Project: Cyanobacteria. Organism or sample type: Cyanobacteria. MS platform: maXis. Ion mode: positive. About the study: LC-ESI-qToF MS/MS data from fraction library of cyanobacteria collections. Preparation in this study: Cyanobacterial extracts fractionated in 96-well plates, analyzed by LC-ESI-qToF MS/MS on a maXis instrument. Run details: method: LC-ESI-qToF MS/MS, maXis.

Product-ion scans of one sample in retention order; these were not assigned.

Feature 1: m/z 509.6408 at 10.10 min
59.9395,33%;
256.2970,48%;
306.8859,28%;
330.7842,35%;
372.1682,33%;
410.1615,33%;
413.2634,100%;
414.2638,54%;
492.5623,28%;
494.4764,31%;
506.6568,39%;
507.3907,69%;
507.4316,42%;
507.6606,28%

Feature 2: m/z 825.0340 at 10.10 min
259.0734,4%;
299.0715,5%;
309.2738,7%;
394.3979,5%;
413.2668,13%;
414.2684,10%;
418.9694,4%;
434.3971,100%;
435.3983,36%;
436.4073,7%;
437.4041,6%;
821.5129,6%;
821.5939,5%;
822.5490,5%

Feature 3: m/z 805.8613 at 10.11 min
314.2739,3%;
383.1306,3%;
413.2646,100%;
414.2680,31%;
415.2679,6%;
475.3179,4%;
497.3080,11%;
498.3118,4%;
569.3264,3%;
639.3683,37%;
640.3707,18%;
641.3725,6%;
735.5255,2%;
803.5521,3%

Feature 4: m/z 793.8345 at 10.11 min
159.1232,13%;
183.1925,13%;
313.2737,17%;
333.2391,21%;
495.2921,17%;
497.3047,15%;
517.2767,100%;
518.2790,57%;
519.2849,15%;
771.1707,13%;
789.5062,58%;
790.5101,64%;
790.6208,14%;
791.5188,38%

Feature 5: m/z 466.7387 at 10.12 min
113.1273,54%;
158.9664,48%;
183.2087,46%;
229.1497,57%;
242.2856,100%;
308.3480,52%;
329.2502,55%;
395.9230,55%;
403.9933,51%;
449.4515,72%;
451.4153,74%;
464.3162,47%;
464.3591,55%;
465.2299,51%

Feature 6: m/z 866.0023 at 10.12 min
69.0323,40%;
365.2124,36%;
394.4160,36%;
413.2658,88%;
453.2435,36%;
456.3498,36%;
473.4464,35%;
474.3844,37%;
497.3061,57%;
517.2803,37%;
793.5144,45%;
794.4849,87%;
795.4968,42%;
863.5421,100%

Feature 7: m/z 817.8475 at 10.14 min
243.0792,22%;
337.2681,24%;
413.2615,34%;
425.2636,23%;
429.2409,26%;
430.2459,21%;
515.2627,100%;
516.2619,50%;
523.3759,19%;
543.2922,51%;
544.2972,31%;
751.5328,25%;
752.5527,25%;
815.5100,25%

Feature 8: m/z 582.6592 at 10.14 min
221.1518,66%;
252.2701,68%;
252.8741,70%;
262.2485,66%;
272.1931,68%;
307.1446,73%;
319.2012,65%;
326.2630,96%;
445.8867,64%;
506.4010,64%;
562.5007,100%;
579.8807,64%;
580.4364,84%;
580.4764,65%

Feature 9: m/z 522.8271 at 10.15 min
107.0916,54%;
224.1208,74%;
242.2393,53%;
269.1910,63%;
270.2778,67%;
271.2813,53%;
274.2719,51%;
311.2453,52%;
317.2028,51%;
378.1874,66%;
413.2683,86%;
507.5032,52%;
508.5123,100%;
519.3611,54%

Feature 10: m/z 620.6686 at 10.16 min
148.1148,15%;
165.1425,13%;
183.0641,14%;
216.1426,31%;
313.2794,15%;
405.2633,100%;
406.2643,33%;
407.2636,18%;
431.2781,82%;
432.2845,36%;
602.5260,15%;
617.4664,14%;
618.4418,25%;
618.5345,18%

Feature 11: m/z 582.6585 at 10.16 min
214.1508,67%;
226.9462,73%;
235.1232,69%;
287.1942,90%;
291.2992,67%;
308.2540,69%;
314.8474,67%;
509.3211,77%;
562.4557,69%;
571.9023,67%;
579.3930,73%;
579.5009,74%;
580.3645,100%;
580.4763,89%

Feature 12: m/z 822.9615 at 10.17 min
149.0219,27%;
226.9502,28%;
310.2766,56%;
429.2421,29%;
434.3940,78%;
497.3071,47%;
498.3103,35%;
503.3035,28%;
516.2693,41%;
543.3033,35%;
543.3589,27%;
818.4927,32%;
819.5040,100%;
820.5225,80%

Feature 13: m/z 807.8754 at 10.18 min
200.9511,14%;
236.2502,12%;
313.2662,14%;
413.2654,97%;
414.2675,100%;
415.2696,34%;
497.3097,31%;
722.4611,12%;
761.4802,15%;
789.4920,12%;
804.5752,13%;
804.6503,12%;
805.5044,68%;
805.5922,12%

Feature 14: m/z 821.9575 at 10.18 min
191.1721,25%;
279.1910,27%;
309.2787,39%;
313.2673,30%;
318.1748,27%;
413.2671,25%;
427.2827,59%;
429.2379,82%;
497.3054,48%;
516.2661,27%;
818.4804,60%;
818.5467,41%;
819.5006,100%;
819.5696,38%

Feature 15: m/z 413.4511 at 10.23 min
171.0042,6%;
189.0142,10%;
301.1402,100%;
302.1437,11%

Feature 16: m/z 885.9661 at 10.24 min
226.9443,4%;
301.1384,8%;
413.2646,43%;
414.2697,14%;
415.2767,5%;
429.2401,5%;
494.5651,100%;
495.2988,88%;
495.5657,48%;
496.3019,31%;
496.5725,9%;
497.3041,11%;
498.9015,4%;
499.3461,4%

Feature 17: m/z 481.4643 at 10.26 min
141.9801,3%;
151.1525,3%;
172.0118,3%;
196.2151,4%;
208.2027,3%;
301.1458,4%;
315.1757,3%;
316.1833,4%;
359.1661,3%;
413.1722,4%;
413.2651,100%;
414.2683,46%;
415.2766,5%;
468.4563,4%

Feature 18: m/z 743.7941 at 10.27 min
307.2207,31%;
313.2076,26%;
314.2791,27%;
335.2561,33%;
337.2665,32%;
355.2999,28%;
441.2497,100%;
442.2474,31%;
543.2910,75%;
585.4496,27%;
708.5120,31%;
729.4921,36%;
741.4941,58%;
741.5494,46%

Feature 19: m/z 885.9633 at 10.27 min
158.9654,4%;
199.1499,3%;
221.1550,3%;
314.0040,3%;
413.2681,13%;
414.2705,4%;
494.5663,100%;
495.2995,13%;
495.5699,30%;
496.3039,5%;
496.5699,13%;
519.8199,3%;
520.2827,3%;
820.4933,4%

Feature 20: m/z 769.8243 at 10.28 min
173.1325,6%;
243.0793,7%;
307.2231,6%;
313.2759,6%;
314.2768,9%;
335.2575,6%;
413.2714,5%;
428.2833,8%;
469.2785,6%;
491.2608,100%;
492.2685,30%;
519.2933,45%;
520.2961,18%;
521.2956,6%

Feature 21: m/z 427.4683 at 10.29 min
109.1003,32%;
127.1192,23%;
162.9713,18%;
162.9941,21%;
226.9538,37%;
267.2650,20%;
282.2054,18%;
284.1375,19%;
315.1517,18%;
360.3224,62%;
393.3793,21%;
395.3713,18%;
425.2689,27%;
425.3601,100%

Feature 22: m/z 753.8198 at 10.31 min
301.1406,14%;
313.2776,4%;
360.3231,4%;
413.2658,100%;
414.2692,34%;
415.2703,6%;
709.3785,9%;
709.5016,23%;
710.3835,10%;
710.5046,16%;
711.3792,12%;
711.5123,4%;
751.5103,7%;
751.5519,5%

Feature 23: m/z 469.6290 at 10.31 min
121.0991,5%;
189.0170,5%;
215.2510,4%;
335.9996,5%;
360.3224,6%;
365.2156,5%;
386.6727,5%;
427.2812,58%;
428.2856,12%;
429.2812,6%;
451.4072,4%;
466.3119,5%;
466.5342,100%;
467.5352,72%

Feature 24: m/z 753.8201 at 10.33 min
413.2654,100%;
414.2704,38%;
709.3801,24%;
709.5018,75%;
710.3848,15%;
710.5063,24%;
711.3823,13%;
751.5359,14%

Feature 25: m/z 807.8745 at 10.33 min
301.0860,11%;
301.1384,11%;
302.1447,15%;
413.2658,97%;
414.2687,100%;
415.2712,29%;
497.3109,22%;
569.3305,33%;
570.3218,17%;
638.3997,10%;
719.4337,74%;
720.4357,57%;
789.5085,21%;
805.5173,21%

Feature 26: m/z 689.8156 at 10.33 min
95.0447,70%;
149.1368,68%;
203.1102,71%;
335.2159,86%;
391.2572,77%;
393.2625,83%;
409.2051,71%;
411.2283,68%;
413.2638,100%;
421.2929,72%;
442.2708,72%;
686.9452,72%;
687.3834,78%;
687.5174,71%

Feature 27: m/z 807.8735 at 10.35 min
413.2637,100%;
414.2689,95%;
415.2718,45%;
497.3061,74%;
569.3264,25%;
570.3266,25%;
637.3880,34%;
677.4178,25%;
719.4308,86%;
720.4370,29%;
789.5203,22%;
805.5344,41%;
805.6007,22%;
805.6797,22%

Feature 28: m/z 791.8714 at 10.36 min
313.2717,37%;
333.2350,24%;
340.2248,18%;
365.2451,18%;
427.2884,20%;
447.2844,18%;
497.3052,100%;
498.3050,41%;
528.0399,20%;
535.2819,24%;
535.3744,17%;
538.3298,25%;
788.5029,56%;
789.5076,82%

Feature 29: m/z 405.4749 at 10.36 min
78.9921,11%;
113.1316,20%;
114.1355,8%;
127.1437,15%;
131.0825,9%;
149.0215,100%;
150.0292,14%;
167.0365,14%;
220.9691,8%;
265.1370,8%;
275.1606,15%;
279.1758,8%;
293.1786,10%;
325.2172,11%

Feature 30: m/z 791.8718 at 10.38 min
249.2272,9%;
333.2724,8%;
336.2651,8%;
385.3034,9%;
475.3170,17%;
497.3049,100%;
498.3098,24%;
535.2826,43%;
536.2911,10%;
635.4587,11%;
788.5096,19%;
789.5151,47%;
789.5898,19%;
789.6509,13%

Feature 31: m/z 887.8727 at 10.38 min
226.9438,10%;
402.0984,7%;
427.2843,9%;
480.5533,12%;
481.2812,13%;
494.5605,24%;
495.5673,9%;
517.2787,30%;
518.2775,7%;
542.2612,7%;
544.2891,8%;
819.5003,100%;
820.5048,69%;
821.5109,18%

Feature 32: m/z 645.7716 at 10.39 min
118.0482,54%;
165.0150,64%;
180.0614,57%;
204.1774,54%;
218.1592,63%;
245.1165,54%;
306.9329,55%;
309.2171,54%;
432.3743,55%;
442.8667,100%;
611.4061,76%;
612.5400,83%;
642.4795,83%;
643.4464,78%

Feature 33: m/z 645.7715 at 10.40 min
135.1140,71%;
184.1164,64%;
185.1195,70%;
202.1245,68%;
253.9052,58%;
313.1775,65%;
383.2410,77%;
389.2439,78%;
473.7104,68%;
478.3471,73%;
510.5592,70%;
606.4090,100%;
614.4885,62%;
614.9079,60%

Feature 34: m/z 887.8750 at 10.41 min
199.1481,25%;
427.2787,52%;
446.3224,31%;
480.5544,26%;
481.2791,25%;
481.5518,29%;
486.3621,34%;
494.5682,83%;
495.5670,47%;
517.2769,51%;
616.4889,42%;
819.5060,100%;
820.5008,77%;
885.5860,41%

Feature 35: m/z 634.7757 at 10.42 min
226.9541,26%;
235.1259,29%;
236.1442,32%;
241.1960,29%;
333.2413,28%;
346.2157,27%;
362.9223,59%;
602.4727,59%;
602.6381,30%;
604.4909,69%;
614.4763,30%;
631.4404,31%;
631.5096,29%;
632.4886,100%

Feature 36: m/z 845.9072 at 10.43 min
427.2823,60%;
429.2984,13%;
439.2819,27%;
440.2839,11%;
441.2974,29%;
443.2506,39%;
444.2588,16%;
494.5638,12%;
497.3058,11%;
521.3065,13%;
777.5503,100%;
778.5524,65%;
779.5560,27%;
843.4991,11%

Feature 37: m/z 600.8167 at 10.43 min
106.0712,30%;
165.0919,29%;
174.1539,28%;
177.1101,28%;
185.1274,35%;
208.1232,39%;
273.2132,42%;
282.2862,56%;
300.2924,35%;
564.5319,30%;
582.5613,100%;
583.5428,33%;
598.4309,30%;
598.8486,29%

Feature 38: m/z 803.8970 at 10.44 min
226.9519,17%;
259.2019,17%;
301.1012,15%;
399.2445,21%;
413.2683,100%;
414.2689,51%;
427.2803,18%;
497.3083,33%;
679.4044,90%;
680.4089,34%;
681.4091,15%;
759.4640,14%;
790.5015,12%;
801.5826,42%

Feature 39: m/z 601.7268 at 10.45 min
185.8535,44%;
243.1765,52%;
252.2584,46%;
254.2408,58%;
264.2715,95%;
280.1070,50%;
282.2773,62%;
363.1870,46%;
563.4505,47%;
582.5443,100%;
583.5389,71%;
599.3008,50%;
599.4320,72%;
599.4540,49%

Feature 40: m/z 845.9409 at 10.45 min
427.2811,100%;
428.2877,26%;
439.2831,30%;
440.2843,31%;
441.2971,62%;
442.3009,34%;
443.2537,38%;
494.5603,25%;
495.5732,14%;
497.3019,20%;
777.5486,78%;
778.5519,37%;
843.5018,15%;
843.6460,16%

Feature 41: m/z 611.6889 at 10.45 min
158.1055,70%;
159.0879,62%;
173.0787,58%;
200.9541,61%;
256.1895,61%;
269.9566,60%;
270.2738,56%;
544.4488,57%;
559.4852,60%;
575.4926,100%;
605.3956,58%;
609.3602,74%;
609.4053,63%;
609.9413,73%

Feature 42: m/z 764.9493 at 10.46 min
226.9464,6%;
291.1878,4%;
313.2712,11%;
315.1567,3%;
360.3274,5%;
413.2688,7%;
414.2764,4%;
427.2804,100%;
428.2843,34%;
429.2940,8%;
509.2732,4%;
587.4619,3%;
761.5046,5%;
762.5272,4%

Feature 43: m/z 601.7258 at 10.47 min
214.1445,54%;
226.9473,77%;
257.1868,54%;
264.2635,51%;
272.1937,56%;
282.2787,80%;
300.2825,77%;
317.2354,57%;
319.1663,53%;
396.8123,51%;
582.5414,100%;
598.8882,52%;
599.4446,60%;
599.5197,62%

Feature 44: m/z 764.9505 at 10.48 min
158.9621,5%;
169.1066,5%;
173.1334,7%;
209.1285,5%;
226.9542,6%;
313.2708,18%;
365.1314,7%;
427.2780,100%;
428.2850,40%;
429.2886,7%;
500.3926,7%;
587.4619,11%;
762.5304,6%;
762.6132,5%

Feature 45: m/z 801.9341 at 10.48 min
166.0208,10%;
226.9466,10%;
312.2086,9%;
362.9209,9%;
413.0525,9%;
413.2614,100%;
414.2751,15%;
415.2769,12%;
569.3262,9%;
679.3981,10%;
798.5234,18%;
798.6091,10%;
799.5045,22%;
799.5994,13%

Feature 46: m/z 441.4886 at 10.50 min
133.0855,8%;
195.1157,9%;
226.9510,15%;
264.8861,8%;
344.0776,8%;
357.9641,8%;
360.3150,14%;
387.2345,8%;
399.2614,10%;
422.4468,7%;
423.4044,8%;
435.4447,7%;
439.2796,100%;
439.7988,8%

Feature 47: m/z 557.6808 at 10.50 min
187.1057,47%;
219.9227,50%;
245.1066,64%;
304.2260,56%;
375.4569,54%;
427.2866,51%;
449.2888,60%;
537.3824,52%;
537.5137,57%;
539.4556,51%;
544.5057,57%;
554.3721,87%;
554.8665,56%;
555.4350,100%

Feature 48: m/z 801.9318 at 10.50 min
135.0809,19%;
226.9490,17%;
313.2667,17%;
343.1348,15%;
387.3144,15%;
400.2601,19%;
413.2634,100%;
414.2668,41%;
417.2321,15%;
498.3051,21%;
569.3226,29%;
587.4732,16%;
679.4117,18%;
799.4991,20%

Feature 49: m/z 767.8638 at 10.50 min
151.1085,15%;
158.9613,18%;
177.1280,26%;
178.1384,12%;
226.9489,28%;
275.1941,16%;
313.2717,100%;
314.2700,21%;
427.2783,39%;
428.2808,31%;
491.2585,20%;
587.4641,33%;
588.4734,17%;
765.5106,30%

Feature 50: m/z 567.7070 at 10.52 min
148.0859,25%;
159.1228,26%;
192.1008,29%;
226.9514,66%;
288.1428,27%;
294.9413,38%;
313.2785,26%;
362.9232,100%;
397.7605,26%;
427.2778,42%;
430.9152,68%;
565.3378,51%;
565.4454,93%;
565.5036,30%

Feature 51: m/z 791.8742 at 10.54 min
301.0867,6%;
313.2699,11%;
314.2704,6%;
315.1959,9%;
475.3196,6%;
497.3085,43%;
498.3102,14%;
517.2791,9%;
519.2878,6%;
520.2921,5%;
535.2862,16%;
611.3799,7%;
788.5848,6%;
789.5138,100%

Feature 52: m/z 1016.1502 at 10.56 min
264.9384,62%;
339.1939,65%;
439.2905,74%;
534.2742,59%;
535.3556,63%;
594.5406,63%;
595.4677,63%;
609.4850,69%;
613.4362,76%;
615.5128,63%;
703.4811,71%;
704.4788,100%;
779.1194,68%;
850.4653,76%

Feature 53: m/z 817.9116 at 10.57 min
161.0969,7%;
353.2108,7%;
413.2669,74%;
414.2696,40%;
415.2634,13%;
427.2806,100%;
428.2865,26%;
441.2961,9%;
497.3089,12%;
518.2750,8%;
592.2606,7%;
814.6049,12%;
815.5626,64%;
816.0635,40%

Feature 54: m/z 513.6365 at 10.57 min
106.0628,45%;
107.0755,42%;
267.0284,48%;
413.2639,100%;
439.2862,43%;
442.2944,79%;
443.3539,42%;
465.5203,58%;
488.7244,53%;
510.3272,50%;
510.4375,45%;
511.3295,41%;
511.5652,58%;
511.8074,44%

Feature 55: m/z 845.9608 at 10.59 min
315.1549,3%;
427.2815,100%;
428.2836,35%;
429.2444,5%;
429.2920,5%;
430.9155,4%;
439.2799,5%;
440.2854,3%;
441.2976,94%;
442.3001,48%;
443.3041,15%;
457.2721,4%;
777.5520,8%;
816.0586,4%

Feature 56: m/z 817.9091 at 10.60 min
236.1469,19%;
301.1377,19%;
413.2648,100%;
414.2730,29%;
427.2811,87%;
428.2860,24%;
429.2892,17%;
441.3040,22%;
497.3040,30%;
746.4908,13%;
751.5302,14%;
771.5286,13%;
815.5582,62%;
816.0539,94%

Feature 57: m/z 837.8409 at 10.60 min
226.9491,6%;
362.9211,6%;
413.2638,10%;
414.2704,8%;
441.2980,8%;
443.3066,7%;
491.2655,14%;
492.2705,5%;
493.2602,5%;
519.2933,12%;
769.4873,100%;
770.4922,35%;
771.4916,24%;
792.4796,5%

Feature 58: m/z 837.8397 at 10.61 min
226.9496,5%;
414.2684,5%;
415.2678,5%;
441.2960,6%;
442.3004,11%;
491.2596,11%;
492.2604,5%;
519.2949,7%;
566.8871,5%;
769.4880,100%;
770.4900,58%;
771.5004,16%;
791.4659,5%;
835.5272,5%

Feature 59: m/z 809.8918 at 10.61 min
201.0397,15%;
313.2773,15%;
335.2171,13%;
371.1629,15%;
497.3101,44%;
569.3309,24%;
583.4429,14%;
639.3731,87%;
640.3757,46%;
721.4508,44%;
722.4515,23%;
792.5289,21%;
806.5189,14%;
807.5282,100%

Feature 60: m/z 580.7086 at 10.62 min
91.0559,32%;
231.1765,35%;
271.2491,37%;
280.2964,41%;
327.2979,49%;
335.2556,96%;
343.1448,33%;
380.2760,37%;
410.9846,35%;
441.3077,33%;
442.2961,75%;
563.4707,33%;
578.5117,100%;
579.0246,33%

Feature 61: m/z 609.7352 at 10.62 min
95.0851,54%;
163.1471,49%;
181.1577,57%;
203.1321,52%;
267.2136,100%;
309.2342,72%;
313.2819,55%;
359.2608,77%;
375.3032,54%;
441.2936,95%;
442.2983,68%;
551.3152,54%;
577.2687,94%;
593.5994,53%

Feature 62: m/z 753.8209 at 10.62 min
152.0886,28%;
175.1501,29%;
239.1835,27%;
259.2045,35%;
313.2747,51%;
314.2735,42%;
589.4812,97%;
591.5019,32%;
709.3829,83%;
709.4872,36%;
710.3838,73%;
711.3828,100%;
712.3835,66%;
751.5436,58%

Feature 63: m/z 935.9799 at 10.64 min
109.1047,44%;
226.9518,55%;
239.2325,46%;
441.2940,100%;
522.5951,80%;
523.4028,49%;
659.3628,73%;
660.3690,71%;
679.3287,64%;
769.4848,78%;
773.5184,45%;
775.5397,56%;
796.5051,94%;
933.6293,48%

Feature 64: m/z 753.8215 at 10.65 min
261.2149,35%;
292.3154,29%;
313.2762,47%;
338.1012,32%;
588.4611,29%;
589.5054,49%;
644.4879,32%;
695.3493,28%;
709.3804,100%;
709.5112,27%;
710.3782,72%;
711.3784,61%;
712.3832,46%;
751.5389,31%

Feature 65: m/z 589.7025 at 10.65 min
109.0985,46%;
111.0442,55%;
162.1312,40%;
171.1058,43%;
174.0874,44%;
193.1062,98%;
280.9560,43%;
313.2720,100%;
314.2744,50%;
330.2597,41%;
337.2677,44%;
586.5291,46%;
587.4560,55%;
587.4919,73%

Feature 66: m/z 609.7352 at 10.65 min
114.0694,49%;
140.8867,49%;
214.1478,100%;
218.1969,64%;
263.1305,59%;
398.2680,55%;
442.3002,53%;
496.1618,52%;
540.8939,66%;
549.2772,58%;
572.4922,75%;
606.4764,70%;
607.4084,83%;
607.5043,77%

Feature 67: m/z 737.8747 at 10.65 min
156.9787,58%;
184.8900,55%;
203.0553,55%;
239.1340,59%;
320.8604,64%;
441.2924,67%;
483.2863,100%;
500.3478,60%;
537.4839,54%;
623.4450,89%;
669.4269,65%;
677.5084,55%;
733.5238,64%;
735.5520,78%

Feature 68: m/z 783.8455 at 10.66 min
158.9646,49%;
226.9514,100%;
313.2763,56%;
362.9293,46%;
403.2436,71%;
404.2563,42%;
475.3392,37%;
497.3106,77%;
533.2791,47%;
587.4913,44%;
601.3663,86%;
603.3704,37%;
719.4785,37%;
780.5128,40%

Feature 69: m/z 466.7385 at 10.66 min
113.1365,19%;
125.0257,17%;
127.1431,21%;
189.1377,21%;
242.2828,19%;
275.1630,32%;
279.1553,20%;
419.8223,18%;
421.3112,18%;
427.2827,100%;
428.2829,88%;
428.9841,23%;
429.2858,23%;
464.3049,30%

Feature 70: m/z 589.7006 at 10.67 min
111.0466,46%;
127.0318,46%;
156.0795,60%;
157.1836,51%;
173.0782,82%;
201.1831,52%;
243.1175,98%;
276.2803,47%;
313.2679,100%;
348.2473,47%;
355.2821,60%;
441.2961,93%;
525.2864,66%;
587.4536,53%

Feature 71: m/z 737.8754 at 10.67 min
223.0624,27%;
252.8846,33%;
259.2049,29%;
279.1487,33%;
313.2788,43%;
359.2576,26%;
369.1613,28%;
456.3698,28%;
483.2895,100%;
484.2940,27%;
497.3103,52%;
667.4893,43%;
735.5207,34%;
735.5775,53%

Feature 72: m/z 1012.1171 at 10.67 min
158.9599,36%;
200.9517,40%;
226.9531,37%;
430.9154,41%;
494.7906,38%;
532.2484,41%;
590.2986,38%;
590.4731,91%;
591.4749,39%;
592.5247,42%;
685.4620,74%;
699.4440,100%;
845.5228,38%;
1010.6083,45%

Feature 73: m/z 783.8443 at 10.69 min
184.8930,27%;
226.9483,100%;
311.2508,24%;
362.9263,27%;
371.1584,34%;
403.2443,47%;
404.2549,32%;
441.3003,53%;
442.2966,32%;
601.3782,32%;
722.1399,24%;
779.5721,44%;
780.5557,27%;
781.5413,23%

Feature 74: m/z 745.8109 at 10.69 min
159.9754,32%;
187.0005,35%;
211.1486,31%;
311.2788,38%;
313.2719,57%;
441.3008,44%;
491.2690,100%;
493.2835,39%;
495.3106,36%;
534.7914,32%;
617.1007,32%;
709.3837,90%;
742.5207,43%;
742.5999,54%

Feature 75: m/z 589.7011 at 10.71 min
171.0973,47%;
173.0772,40%;
203.1378,36%;
258.2220,31%;
261.2276,36%;
313.2724,100%;
335.2634,55%;
336.2690,42%;
391.2039,46%;
441.2958,56%;
463.2986,41%;
573.5008,47%;
574.4875,46%;
587.4067,73%

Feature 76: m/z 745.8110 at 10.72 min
121.0965,38%;
158.9647,55%;
301.2248,39%;
313.2679,58%;
326.8771,47%;
373.2284,43%;
491.2557,100%;
495.2863,62%;
563.4639,48%;
709.3802,97%;
710.3879,50%;
742.5484,54%;
742.9984,38%;
743.9886,40%

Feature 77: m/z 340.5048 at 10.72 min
114.0876,15%;
126.1048,20%;
156.1125,16%;
160.9150,16%;
204.9769,16%;
220.2182,14%;
223.2405,19%;
241.1449,15%;
297.8944,14%;
303.3074,14%;
320.9714,13%;
321.3138,33%;
338.3407,100%;
338.3918,18%

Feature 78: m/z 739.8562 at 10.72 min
182.0668,12%;
193.0839,12%;
239.2329,12%;
320.8644,14%;
321.2032,28%;
326.8014,12%;
341.2603,16%;
483.2956,42%;
497.3035,12%;
735.4863,13%;
735.9865,13%;
736.5259,13%;
737.4655,16%;
737.5523,100%

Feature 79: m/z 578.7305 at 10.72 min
132.1302,4%;
157.0859,6%;
161.1044,4%;
194.9965,5%;
276.1046,5%;
299.2904,5%;
330.1228,4%;
343.8641,5%;
441.2981,100%;
442.2986,30%;
443.3073,7%;
560.5081,7%;
576.3979,4%;
576.4883,7%

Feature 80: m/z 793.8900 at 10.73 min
239.2373,38%;
243.2162,27%;
441.2899,39%;
491.2609,33%;
492.2590,26%;
493.2735,30%;
494.2723,30%;
497.3042,100%;
498.3069,51%;
537.3016,58%;
538.2988,30%;
631.4207,26%;
790.5116,56%;
791.5256,45%

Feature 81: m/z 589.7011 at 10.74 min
97.0647,38%;
157.0834,39%;
222.0940,44%;
226.9510,38%;
237.0983,39%;
243.1231,47%;
290.2879,53%;
313.2701,100%;
337.2685,60%;
348.2511,40%;
463.3000,93%;
486.4737,42%;
570.6227,39%;
587.4271,52%

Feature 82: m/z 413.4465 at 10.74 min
116.0694,51%;
156.1371,31%;
243.9895,43%;
245.0630,32%;
250.9857,31%;
301.1327,86%;
322.7344,39%;
349.1232,37%;
371.1664,36%;
376.3443,33%;
410.4684,100%;
411.2343,45%;
411.4754,88%

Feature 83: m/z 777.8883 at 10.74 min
226.9498,78%;
265.2522,23%;
359.2014,23%;
362.9251,66%;
365.1394,35%;
441.2956,51%;
442.2992,49%;
497.3102,100%;
498.3123,37%;
500.4146,23%;
521.3079,60%;
711.5519,27%;
774.5330,22%;
775.5297,59%

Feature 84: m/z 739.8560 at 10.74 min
149.1288,16%;
184.8939,14%;
233.1902,14%;
441.2982,26%;
461.3144,16%;
474.3677,14%;
483.2892,42%;
484.3015,22%;
495.2896,19%;
497.3083,19%;
498.3075,17%;
640.5084,14%;
736.5270,14%;
737.5530,100%

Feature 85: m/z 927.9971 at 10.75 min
441.2959,100%;
442.3009,35%;
443.3047,4%;
508.4482,3%;
508.5719,2%;
509.2829,17%;
509.4251,4%;
509.5913,3%;
511.2914,3%;
793.5423,4%;
859.6069,5%;
860.6160,3%;
861.6068,3%;
925.6227,3%

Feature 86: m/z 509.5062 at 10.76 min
119.0861,2%;
251.2765,3%;
301.9750,3%;
302.1929,3%;
371.1865,4%;
382.1968,3%;
441.2977,100%;
442.3020,35%;
443.3029,12%;
444.3159,3%;
459.3118,4%;
472.6964,4%;
507.3326,5%;
507.7920,3%

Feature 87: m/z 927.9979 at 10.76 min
315.1575,2%;
441.2971,100%;
441.3571,3%;
442.3006,26%;
443.3028,6%;
507.4372,4%;
508.5804,4%;
509.2847,11%;
509.4174,4%;
510.2878,2%;
510.5493,2%;
563.9890,1%;
766.5300,1%;
859.6047,5%

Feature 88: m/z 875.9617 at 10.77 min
317.2182,3%;
441.2971,7%;
442.2978,4%;
453.2948,4%;
454.2972,3%;
455.3091,3%;
457.2715,100%;
457.3409,3%;
458.2740,29%;
459.2745,16%;
460.2677,4%;
498.9036,2%;
739.5337,4%;
740.5375,3%

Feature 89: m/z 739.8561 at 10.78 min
168.0659,19%;
184.8965,20%;
186.0463,18%;
243.0801,40%;
252.8854,17%;
254.8855,19%;
313.2747,25%;
319.2230,23%;
351.2619,17%;
481.2624,19%;
483.2917,100%;
484.3000,28%;
497.3132,34%;
737.5500,77%

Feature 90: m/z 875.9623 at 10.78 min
315.1521,2%;
441.2971,11%;
442.3013,5%;
453.2961,8%;
454.3019,4%;
455.3100,6%;
456.3171,2%;
457.2706,100%;
458.2740,22%;
459.1332,2%;
459.2718,11%;
739.5300,4%;
809.5284,2%;
873.6053,3%

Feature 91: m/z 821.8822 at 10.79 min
149.1390,34%;
243.0867,34%;
313.2738,51%;
345.1982,35%;
399.2152,34%;
497.3098,53%;
519.2950,72%;
543.2928,48%;
565.3040,46%;
611.4233,33%;
637.4374,35%;
753.5565,100%;
754.5477,48%;
819.5043,70%
